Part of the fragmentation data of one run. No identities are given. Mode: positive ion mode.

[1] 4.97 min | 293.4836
160.133 100
215.116 34
140.104 32
273.176 31
161.130 26
255.025 23
275.163 21
223.122 20
231.209 14

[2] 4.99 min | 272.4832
254.247 100
187.863 40
121.105 37
147.115 34
158.953 32
211.982 32
255.254 30
226.104 27
227.068 27
193.993 26

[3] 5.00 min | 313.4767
229.922 100
267.856 98
228.278 88
128.853 76
237.117 71
272.263 69
268.230 67
280.262 67
311.217 51
248.817 47
219.096 45
267.065 43
290.037 22
221.032 20
277.047 12

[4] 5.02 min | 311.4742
280.092 100
135.050 93
95.029 84
178.981 77
302.124 75
74.968 74
208.032 74
251.088 74
275.195 68
191.152 67
205.078 67
104.916 65
293.203 63
217.151 60
309.168 60
265.180 56
99.040 53
191.034 53
222.099 51
300.322 51
294.233 49
309.202 49

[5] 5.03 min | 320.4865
284.135 100
119.065 83
187.912 78
132.925 72
212.057 70
303.142 65
318.141 52
236.240 50
265.134 50
261.985 41

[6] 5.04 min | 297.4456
279.225 100
239.232 73
280.235 67
257.251 55
194.001 52
295.224 51
178.164 49
281.252 47
239.244 46
256.948 45
282.160 45
258.986 44
277.163 44
265.167 43
279.160 42
295.254 40
282.106 37
147.079 36
139.119 32
279.197 27
163.063 26
89.904 25

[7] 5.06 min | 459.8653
230.247 100
231.255 53
323.096 32
231.277 26
268.123 25
284.169 23
349.245 22
394.130 21
209.066 21
187.114 20
425.260 20
458.114 20
458.267 19
173.053 18
348.216 17
394.344 17
457.267 17
301.371 16
367.048 16
356.175 16
457.233 16
367.987 14

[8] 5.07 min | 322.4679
140.038 100
250.090 24
193.154 23
131.014 23
250.125 19
272.214 18
89.031 18
136.046 18
218.973 18
141.036 18
237.143 16
125.020 16
142.039 15
91.114 15
303.138 14
141.895 13
241.232 13
320.188 11
320.729 10
245.247 9
142.999 9
106.974 8

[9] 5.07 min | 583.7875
556.695 100
554.158 93
372.242 88
322.982 81
518.213 81
526.013 81
323.143 79
374.222 79
495.173 74
125.062 72
481.108 72
529.349 72
581.330 72
335.016 67
145.083 65
519.169 65
304.161 63
411.240 61
581.362 61
452.201 60
465.042 58
365.213 56

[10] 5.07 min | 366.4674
209.121 100
322.217 87
209.043 79
350.339 77
305.133 65
111.147 62
252.936 62
312.162 62
202.019 60
349.204 60
188.912 50
227.906 12

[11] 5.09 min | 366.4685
313.143 100
364.210 98
325.170 93
281.168 80
289.218 80
351.103 77
251.123 75
305.251 73
171.064 70
349.199 57
319.100 55

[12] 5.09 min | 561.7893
543.321 100
480.267 52
113.064 50
336.186 49
544.344 49
165.137 48
366.162 48
419.235 47
231.116 45
453.552 45
355.208 44
525.312 44
447.265 43
521.670 40
257.171 39
337.211 39
374.222 39
472.163 39
485.254 39
526.296 39
547.249 39
387.245 38

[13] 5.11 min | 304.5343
135.029 100
288.289 98
227.058 92
270.274 90
115.106 85
295.190 81
302.221 79
274.085 75
137.004 73
268.255 71
287.290 71
144.856 54
225.112 48
286.286 46
181.167 12

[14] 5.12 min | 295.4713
293.244 100
160.132 32
258.139 17
236.148 15
147.079 14
161.133 14
109.101 14
201.934 14
257.245 14
259.871 13
293.207 13
252.870 13
143.125 13
275.275 13
293.136 13
248.978 12
239.240 12
258.248 12
113.098 12
275.120 12
293.180 11
221.154 8

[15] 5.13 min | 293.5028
160.133 100
291.156 46
225.121 42
141.062 38
252.243 37
142.124 35
271.099 30
233.076 27
195.175 24
177.136 19
273.222 19
140.109 19
274.216 19
291.326 19

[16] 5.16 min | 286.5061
268.262 100
132.998 21
123.019 15
269.267 15
215.045 14
270.270 14
173.154 12
175.941 12
263.714 12
268.051 12
234.868 12
115.052 10
156.952 10
269.228 7
266.197 4
268.862 4

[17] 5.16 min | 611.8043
518.193 100
348.939 96
177.061 95
596.972 93
600.775 93
231.082 85
238.892 85
533.209 85
177.109 82
355.188 82
209.046 80
199.094 78
219.904 78
390.953 78
97.099 76
139.953 76
347.210 76
497.180 76
97.062 75
373.190 73
401.219 71
538.312 71

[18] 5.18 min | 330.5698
294.280 100
293.019 41
228.053 39
171.101 34
303.143 34
291.126 33
246.991 32
249.257 31
265.147 31
147.840 30
248.861 30
153.094 28
276.272 28
123.123 27
241.918 27
256.964 27
277.251 27
312.288 27
270.915 26
95.095 25
188.961 25
295.278 23

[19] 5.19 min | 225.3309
145.949 100
128.988 92
161.077 92
143.995 86
101.950 78
183.092 78
183.954 73
102.928 69
166.983 49
207.175 49
163.002 39
92.048 25
162.844 22

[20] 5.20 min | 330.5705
264.268 100
294.275 100
295.275 89
265.271 69
166.125 47
288.146 44
272.880 43
240.997 42
305.168 40
155.106 38
314.303 38
205.195 37
238.963 36
243.210 36
283.103 36
312.303 36
256.993 36
286.935 36
209.084 35
294.145 35
141.092 34
295.231 34

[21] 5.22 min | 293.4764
160.132 100
155.030 38
195.918 38
142.125 36
236.986 36
235.131 33
213.107 30
159.169 29
273.214 29
161.128 26
140.104 26
274.216 24
291.190 21
272.082 18
172.885 16
176.020 16

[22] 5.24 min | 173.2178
149.049 100
113.939 70
132.004 70
151.123 65
170.069 63
130.032 57
134.997 52
132.045 50
130.121 47

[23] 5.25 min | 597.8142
595.363 100
526.268 47
172.122 39
185.116 34
529.175 34
429.290 34
127.010 33
349.204 31
581.356 31
583.326 31
286.127 29
479.273 29
501.315 29
157.085 28
359.019 28
568.790 28
565.299 28
289.133 27
465.136 27
379.195 26
399.249 26
440.199 26

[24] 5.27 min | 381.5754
122.108 100
123.059 96
373.694 93
314.108 91
354.106 91
350.703 80
295.015 76
326.189 74
321.149 69
339.685 61
364.005 59
303.845 56
338.183 50
295.159 46
367.433 46
254.171 44
274.941 44
379.202 44
336.857 30

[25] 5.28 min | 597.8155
595.333 100
151.072 92
187.098 85
380.218 85
532.333 82
435.313 75
191.097 72
211.079 70
144.882 63
279.134 63
311.961 63
409.212 63
584.301 63
283.009 62
180.113 60
395.217 60
528.343 60
239.135 58
395.177 58
559.359 58
406.321 57
536.283 57

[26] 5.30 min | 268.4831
199.061 100
159.063 74
137.060 72
206.986 68
209.138 65
226.176 65
136.838 63
187.109 56
215.171 49
203.052 42
151.050 18

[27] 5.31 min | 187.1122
101.088 100
128.968 77
125.082 59
144.100 59
185.106 56
148.118 54
163.007 54
143.935 46
103.936 41

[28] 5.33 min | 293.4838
160.130 100
161.135 40
138.114 34
256.071 33
273.097 31
114.143 31
121.101 31
208.109 28
160.152 25
163.174 25
273.203 25
291.153 25
217.861 24
98.096 21
291.217 20
274.220 18

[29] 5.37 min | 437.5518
317.251 100
116.992 90
392.296 87
303.121 85
435.720 84
426.295 82
135.112 79
435.262 79
327.153 77
350.111 77
166.895 75
202.950 74
413.187 74
291.190 72
261.136 67
292.747 66
366.187 66
435.326 66
346.047 64
292.029 62
88.052 61
411.103 59

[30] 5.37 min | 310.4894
268.264 100
174.122 55
164.920 51
133.101 45
234.817 45
97.031 44
239.043 43
207.003 42
308.901 40
226.990 36
287.745 36
222.030 34
248.012 34
304.171 34
148.031 26
219.957 18

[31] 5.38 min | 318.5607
316.322 100
300.288 96
241.034 51
282.277 51
302.297 48
223.045 47
299.188 47
283.277 45
279.044 44
267.143 42
245.067 41
265.264 38
127.073 36
303.772 34
301.084 32
302.231 32
277.169 31
228.248 29
262.256 29
152.030 22
235.992 18
258.084 16

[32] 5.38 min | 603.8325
415.233 100
567.310 80
125.094 74
438.202 63
522.610 53
416.235 48
568.313 48
124.081 46
341.073 43
227.128 42
448.031 42
317.130 39
427.211 39
282.016 38
398.207 38
401.212 38
277.153 37
228.134 36
226.951 35
397.224 34
458.957 34
544.302 34

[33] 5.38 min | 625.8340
310.235 100
554.514 69
310.291 62
232.127 59
520.747 58
607.808 58
564.750 56
250.225 54
317.056 52
340.284 52
488.014 52
623.391 52
164.103 51
280.158 49
528.210 49
304.959 48
543.356 47
612.324 47
622.348 47
518.335 46
205.056 45
385.220 45

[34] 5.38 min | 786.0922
437.194 100
438.190 58
624.932 36
291.017 36
164.836 34
149.066 31
475.162 31
409.209 30
721.576 30
658.453 28
695.108 26
171.163 25
783.449 25
101.893 25
158.016 25
724.855 25
347.192 24
497.168 24
202.101 23
304.709 23
624.087 23
654.003 23

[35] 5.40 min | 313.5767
268.260 100
261.146 54
280.188 44
193.058 42
119.023 40
221.053 39
232.033 37
137.129 36
279.234 36
311.205 36
270.281 34
293.217 33
133.104 28
221.189 27

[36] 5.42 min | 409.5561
407.202 100
407.244 84
109.062 76
246.985 72
282.140 65
128.839 62
311.161 61
366.187 61
254.114 60
390.246 60
233.961 58
368.296 57
401.212 55
153.818 53
348.264 53
338.418 50
341.227 47
287.114 46
371.165 46
407.364 41
271.918 39
228.964 38

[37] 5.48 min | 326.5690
266.209 100
285.275 45
267.205 34
109.103 30
167.078 27
194.057 26
97.029 21
267.273 18
209.121 18
266.263 17
268.221 17
115.031 17
133.101 16
286.285 16
131.003 15
204.899 15
176.057 15
238.827 15
309.293 15
324.815 12
127.167 12
203.957 11

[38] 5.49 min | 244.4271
227.198 100
183.174 94
226.216 93
228.203 60
123.117 58
141.052 53
126.021 47
158.056 45
105.067 44
201.186 37
184.173 35
207.172 35
242.277 34
125.009 33
203.995 31
184.952 27
126.985 24
205.016 21
215.852 21
216.873 18
109.101 17
222.045 11

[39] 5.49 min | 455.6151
450.047 100
398.122 87
216.059 83
258.958 79
397.071 79
453.336 79
248.099 77
354.001 77
437.258 77
334.172 75
193.097 72
349.141 72
245.141 70
297.155 70
313.224 70
128.007 68
323.218 68
245.113 66
348.925 64
370.253 64
341.911 60
408.321 53

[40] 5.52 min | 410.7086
299.161 100
158.955 83
287.013 74
349.048 73
338.864 69
409.169 67
332.337 64
253.145 63
376.318 61
408.320 61
292.257 60
308.146 60
345.075 60
408.686 60
393.262 57
378.273 54
251.151 53
283.137 51
349.193 49
408.248 43
408.292 40
222.113 30

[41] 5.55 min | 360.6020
343.251 100
249.112 82
306.831 78
236.108 75
151.951 66
129.056 62
213.181 60
255.219 59
333.699 59
123.037 54
160.991 54
342.253 44
358.195 38
246.991 35

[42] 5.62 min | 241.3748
78.909 100
199.118 93
146.864 87
134.161 83
113.062 76
169.074 69
187.109 67
221.924 59
98.955 54

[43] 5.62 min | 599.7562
311.129 100
597.365 71
210.856 63
139.077 59
597.328 53
359.887 52
373.199 52
285.189 51
422.213 49
133.062 48
337.105 48
561.060 45
304.904 42
369.231 42
338.272 41
455.244 40
335.788 38
399.930 38
366.153 37
131.080 36
413.252 36
542.039 35

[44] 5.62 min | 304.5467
147.062 100
91.053 75
105.071 57
136.918 57
212.240 54
213.122 45
288.194 45
283.120 42
214.850 33
147.161 12
175.936 7

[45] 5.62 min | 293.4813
265.173 100
161.138 96
253.173 83
291.196 81
160.133 79
235.189 79
252.073 78
199.005 76
112.114 74
291.156 72
235.122 71
273.134 71
273.220 71
98.100 69
175.113 69
206.057 67
235.058 67
142.125 66
226.946 60
274.220 55
248.024 36
161.087 24

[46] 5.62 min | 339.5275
337.104 100
154.938 12
212.074 12
161.186 11
223.206 11
104.971 11
166.125 10
303.159 10
323.225 10
321.236 10
337.197 9
264.998 9
103.924 8
117.138 8
212.237 8
305.126 8
212.942 7
325.109 4

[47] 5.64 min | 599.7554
311.125 100
218.108 42
333.204 42
243.151 41
337.293 41
537.639 40
353.227 39
438.211 37
171.101 36
251.864 36
313.141 36
569.645 36
359.223 34
305.136 33
142.939 31
195.175 31
463.692 30
144.935 28
313.224 28
335.183 27
135.043 27
597.367 27

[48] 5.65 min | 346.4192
305.113 100
193.146 53
314.218 45
299.178 43
276.097 38
308.108 37
307.141 36
306.107 31
327.257 31
341.131 31
254.162 29
324.121 29
247.101 28
311.255 28
285.212 25
136.922 24
213.909 22
235.131 22
234.875 12
212.863 5

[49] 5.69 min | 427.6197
346.136 100
425.286 75
136.922 39
258.275 36
262.143 36
425.342 35
249.188 33
365.149 29
391.725 29
411.147 27
361.262 25
406.261 25
305.109 24
362.280 24
425.236 24
211.053 23
346.103 23
365.259 23
337.116 20
344.908 19
226.155 18
323.364 17

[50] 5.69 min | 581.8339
579.344 100
311.164 51
447.110 47
313.119 46
210.086 44
529.821 44
533.261 44
522.292 43
540.646 42
580.293 42
543.291 39
579.422 39
409.290 38
479.229 38
154.124 35
215.069 34
269.173 34
383.289 34
446.222 34
314.200 33
349.234 33
336.952 32

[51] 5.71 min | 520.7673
461.180 100
191.064 89
184.075 87
292.159 85
410.176 85
218.931 83
321.835 83
368.318 83
504.098 83
212.176 81
356.791 78
455.142 78
485.324 78
373.233 74
389.146 74
398.268 74
183.035 72
315.008 72
430.053 72
231.121 69
425.096 69
427.199 69

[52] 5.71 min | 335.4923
185.135 100
158.993 79
313.224 79
275.166 74
222.066 68
222.971 68
227.164 68
107.085 66
128.102 65
333.146 61
172.995 58
226.963 56
244.994 56
245.078 55
189.057 48
192.204 32
111.059 10

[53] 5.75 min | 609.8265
93.070 100
589.743 100
212.100 92
266.045 85
292.131 85
330.154 85
398.991 81
582.484 81
597.386 79
239.123 77
415.232 77
440.133 77
446.197 77
561.370 77
492.212 75
590.376 75
307.232 72
607.279 72
423.228 70
465.038 70
593.280 70
484.321 68

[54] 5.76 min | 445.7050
390.132 100
443.788 91
283.317 88
443.352 86
370.456 84
402.736 77
403.199 77
174.028 74
407.312 74
282.916 70
263.133 68
279.021 68
200.760 67
273.078 67
346.169 67
387.343 67
414.745 67
279.081 65
282.274 61
367.380 58
277.206 56
278.191 54

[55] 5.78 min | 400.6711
281.243 100
93.076 27
359.204 20
245.066 19
362.242 19
398.741 19
227.059 18
315.199 18
332.943 18
383.301 18
282.143 17
253.740 16
131.053 16
372.688 16
147.115 15
182.952 14
291.068 14
337.091 14
385.247 14
337.229 13
341.264 13
283.143 12

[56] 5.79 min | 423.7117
320.294 100
321.291 34
379.966 21
135.001 19
369.273 19
396.024 19
379.148 18
195.100 18
252.942 18
275.103 18
388.185 18
189.018 17
396.963 17
295.196 15
363.186 15
121.064 15
163.190 14
175.142 14
409.261 14
292.281 14
146.019 13
362.155 12

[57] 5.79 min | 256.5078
214.949 100
222.196 95
237.185 89
203.177 88
223.042 80
135.119 79
216.018 79
235.094 79
194.101 77
223.917 75
143.103 70
221.191 68
135.006 61
153.017 59
254.181 55
226.245 54
213.918 48
171.796 43
254.082 32
135.161 20

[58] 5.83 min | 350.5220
140.037 100
325.751 11
326.934 11
141.038 11
123.006 10
295.316 10
331.264 10
142.044 8
310.919 8
139.972 8

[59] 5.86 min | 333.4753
153.126 100
318.222 84
240.994 80
271.017 75
292.104 75
291.679 73
331.235 73
313.175 71
177.090 69
228.098 69
132.982 53
321.036 51
271.194 35
254.216 33
298.349 31

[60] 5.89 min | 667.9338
666.382 100
659.397 57
665.372 56
629.346 44
650.380 41
602.932 39
631.383 39
335.226 38
321.271 34
512.125 32
575.323 32
617.884 32
573.144 31
135.115 30
542.882 30
569.402 30
665.421 30
307.159 30
369.227 30
624.822 30
664.346 30
293.101 29

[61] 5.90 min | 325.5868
204.026 100
129.004 98
111.093 91
141.101 89
286.272 84
186.065 82
280.242 80
97.076 79
285.279 77
203.137 75
282.295 75
267.146 73
267.260 73
286.295 70
125.105 66
301.091 66
323.217 64
259.140 63
281.297 63
148.077 59
249.181 59
234.070 50

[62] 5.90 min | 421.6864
109.031 100
211.180 100
309.216 97
350.912 97
126.054 93
362.966 88
231.009 86
321.293 84
391.303 84
419.308 84
174.984 82
315.178 82
394.928 77
419.275 77
210.054 75
333.121 74
192.911 72
243.902 70
253.895 63
386.267 63
338.162 60
363.356 60

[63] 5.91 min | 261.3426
177.112 100
221.154 93
183.073 85
130.080 78
259.252 76
116.111 61
175.964 59
184.946 54
201.990 52
228.152 28
259.076 20

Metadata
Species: Homo sapiens
Acquired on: maXis
Sample: clinical group: healthy; extract: ethanol-water (1:1); method: electrospray ionization (positive), C18 reverse phase, maXis Impact; material: skin swab
Study: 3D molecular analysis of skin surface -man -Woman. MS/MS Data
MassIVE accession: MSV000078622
